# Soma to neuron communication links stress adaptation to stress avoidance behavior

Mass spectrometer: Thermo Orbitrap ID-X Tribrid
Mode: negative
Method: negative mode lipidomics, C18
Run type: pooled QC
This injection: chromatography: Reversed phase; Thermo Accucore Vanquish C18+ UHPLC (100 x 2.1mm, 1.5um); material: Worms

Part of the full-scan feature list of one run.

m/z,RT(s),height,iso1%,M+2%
735.4962,558,2.3e5,-,-
771.5168,558,1.5e5,-,-
407.3139,558,1.1e5,-,-
632.5102,558,9.2e4,-,-
796.5121,558,6.2e4,-,-
258.1426,558,4.8e4,-,-
430.2159,558,4.6e4,-,-
615.5200,559,1.5e5,-,-
645.4970,559,9.2e4,-,-
397.2227,559,6.9e4,-,-
505.2287,559,6.4e4,-,-
660.4599,559,6.4e4,-,-
257.2120,559,5.8e4,-,-
416.2003,559,4.7e4,-,-
730.5020,559,4.6e4,-,-
972.5930,561,8.8e4,-,-
742.5380,561,4.5e4,-,-
455.2283,562,7.0e4,-,-
309.1341,562,4.8e4,-,-
822.5277,562,4.5e4,-,-
425.3632,562,4.3e4,-,-
762.5068,564,3.2e5,48,-
555.3837,564,2.4e5,36,-
643.5150,564,2.2e5,51,-
325.2382,564,1.1e5,-,-
854.5812,564,7.0e4,-,-
920.5620,564,6.2e4,-,-
497.3477,564,4.8e4,-,-
693.4729,565,3.3e5,52,-
396.3479,565,1.4e5,-,-
427.1969,565,7.7e4,-,-
381.2642,565,4.5e4,-,-
834.5278,567,1.1e5,-,-
742.5022,567,6.6e4,-,-
397.2590,567,6.2e4,-,-
439.3788,567,6.1e4,-,-
339.2172,567,5.7e4,-,-
485.3479,567,4.6e4,-,-
409.3319,567,4.4e4,-,-
497.3842,567,4.3e4,-,-
453.3580,567,4.2e4,-,-
485.4570,568,3.0e5,40,-
697.4803,568,1.4e5,-,-
745.5019,568,7.9e4,-,-
467.3737,568,6.3e4,-,-
471.3322,568,4.5e4,-,-
752.5223,570,8.6e4,-,-
355.2486,570,7.7e4,-,-
864.6459,570,6.4e4,-,-
383.3164,570,4.4e4,-,-
850.5589,571,2.6e5,63,-
810.5279,571,9.9e4,57,-
659.4659,571,8.9e4,-,-
485.3115,571,7.6e4,-,-
762.5641,571,5.9e4,-,-
253.1807,571,5.2e4,-,-
442.3897,573,1.1e5,-,-
566.4786,573,8.8e4,-,-
273.9784,573,5.0e4,-,-
469.2439,573,4.9e4,-,-
559.2755,573,4.5e4,-,-
292.0249,573,4.4e4,-,-
648.4604,575,2.5e5,37,-
946.5773,575,2.4e5,56,20
366.3373,575,2.4e5,-,-
791.4857,575,1.0e5,-,-
740.5236,575,7.1e4,-,-
411.2383,575,5.2e4,-,-
784.5123,575,5.1e4,-,-
772.5123,576,2.8e5,36,-
459.2595,576,1.5e5,-,-
734.4971,576,5.8e4,-,-
629.5357,578,1.2e5,-,-
381.3734,578,6.8e4,-,-
389.2539,578,4.9e4,-,-
461.3114,578,4.8e4,-,-
499.3272,578,4.7e4,-,-
382.3403,578,4.6e4,-,-
761.5804,579,1.8e5,54,-
685.4803,579,5.8e4,-,-
376.1690,579,5.4e4,-,-
254.2204,579,4.9e4,-,-
478.2371,579,4.4e4,-,-
792.5175,581,2.7e5,47,-
605.3174,581,4.9e4,-,-
415.3060,581,4.6e4,-,-
490.2734,581,4.4e4,-,-
764.5434,582,4.0e5,41,-
739.5393,582,3.8e5,-,-
643.5151,582,1.7e5,-,-
760.5121,582,1.4e5,56,-
884.5619,582,1.3e5,55,-
822.5491,582,7.0e4,-,-
401.2904,582,4.7e4,-,-
795.5172,584,1.1e5,-,-
405.2488,584,4.8e4,-,-
934.5779,585,9.5e4,81,-
485.2751,585,6.3e4,-,-
573.3277,587,5.3e4,-,-
806.5333,587,4.8e4,-,-
507.2443,587,4.7e4,-,-
752.5227,588,2.0e5,38,-
735.4964,588,9.1e4,-,-
755.4859,588,7.7e4,-,-
479.2494,588,4.4e4,-,-
764.5226,590,1.7e5,38,-
878.5902,590,1.6e5,52,-
922.5777,590,1.5e5,60,-
365.2670,590,6.2e4,-,-
742.5364,590,6.2e4,-,-
465.2338,590,5.7e4,-,-
876.5743,590,4.6e4,-,-
517.2286,590,4.5e4,-,-
258.1425,590,4.3e4,-,-
747.4963,591,4.0e5,46,11
281.1757,591,4.9e4,-,-
395.1918,591,4.7e4,-,-
557.3326,591,4.4e4,-,-
437.2387,591,4.2e4,-,-
772.5123,593,2.2e5,-,-
401.2176,593,2.0e5,-,-
700.3234,593,1.2e5,-,-
872.5404,593,7.1e4,-,-
337.2360,593,4.8e4,-,-
559.2758,593,4.7e4,-,-
972.5931,594,1.5e5,61,-
644.5185,594,4.3e4,-,-
828.5752,596,3.4e5,48,-
739.4786,596,1.4e5,47,-
897.5476,596,1.1e5,-,-
790.5598,597,2.8e5,53,-
686.4757,599,2.3e5,44,-
788.5227,599,1.3e5,49,-
491.2131,600,5.5e4,-,-
349.1864,600,4.8e4,-,-
371.1343,600,4.3e4,-,-
766.5375,602,2.0e5,40,-
761.5802,602,1.4e5,39,-
810.5281,602,1.2e5,-,-
730.5023,602,1.1e5,-,-
884.5620,602,1.0e5,-,-
723.4962,602,8.8e4,-,-
311.1134,602,6.5e4,-,-
362.1899,602,4.2e4,-,-
818.4946,603,2.2e5,42,-
359.2071,603,1.4e5,-,-
1480.0385,603,1.1e5,86,-
429.2853,603,6.8e4,-,-
520.2841,603,5.1e4,-,-
373.2592,603,4.4e4,-,-
733.5017,605,1.4e5,65,-
501.2340,605,7.7e4,-,-
459.2958,605,6.8e4,-,-
499.2908,605,6.4e4,-,-
332.1430,605,5.9e4,-,-
685.4809,605,5.4e4,-,-
543.2806,605,5.3e4,-,-
274.1011,605,5.0e4,-,-
476.2578,605,5.0e4,-,-
619.3329,605,4.6e4,-,-
756.5174,607,2.4e5,58,-
728.5224,607,2.2e5,55,-
778.5375,607,1.9e5,-,-
535.2757,607,1.3e5,-,-
417.2489,607,1.2e5,-,-
667.3316,607,1.0e5,57,-
302.1690,607,6.8e4,-,-
427.3424,607,6.6e4,-,-
669.4730,607,6.1e4,-,-
257.2395,607,5.8e4,-,-
499.3637,607,5.5e4,-,-
409.2955,607,5.3e4,-,-
432.9531,607,4.9e4,-,-
776.5228,607,4.9e4,-,-
459.1867,607,4.7e4,-,-
648.3239,608,3.3e5,57,-
711.4962,608,2.7e5,-,-
731.3861,608,1.1e5,68,-
699.3209,608,8.4e4,-,-
331.2124,608,5.5e4,-,-
453.3945,608,5.1e4,-,-
631.3334,608,5.1e4,-,-
389.1448,608,4.8e4,-,-
605.3176,608,4.8e4,-,-
455.3010,608,4.7e4,-,-
393.1762,608,4.6e4,-,-
439.3060,608,4.5e4,-,-
478.2372,608,4.5e4,-,-
471.3322,608,4.5e4,-,-
759.5169,610,3.2e5,44,-
844.5097,610,2.8e5,35,-
589.3226,610,1.5e5,49,-
1348.8431,610,9.9e4,-,-
257.1756,610,8.1e4,-,-
353.1601,610,7.5e4,-,-
793.6064,610,7.3e4,-,-
745.4014,610,7.2e4,-,-
798.5284,610,7.0e4,-,-
315.2175,610,6.8e4,-,-
559.3484,610,6.6e4,-,-
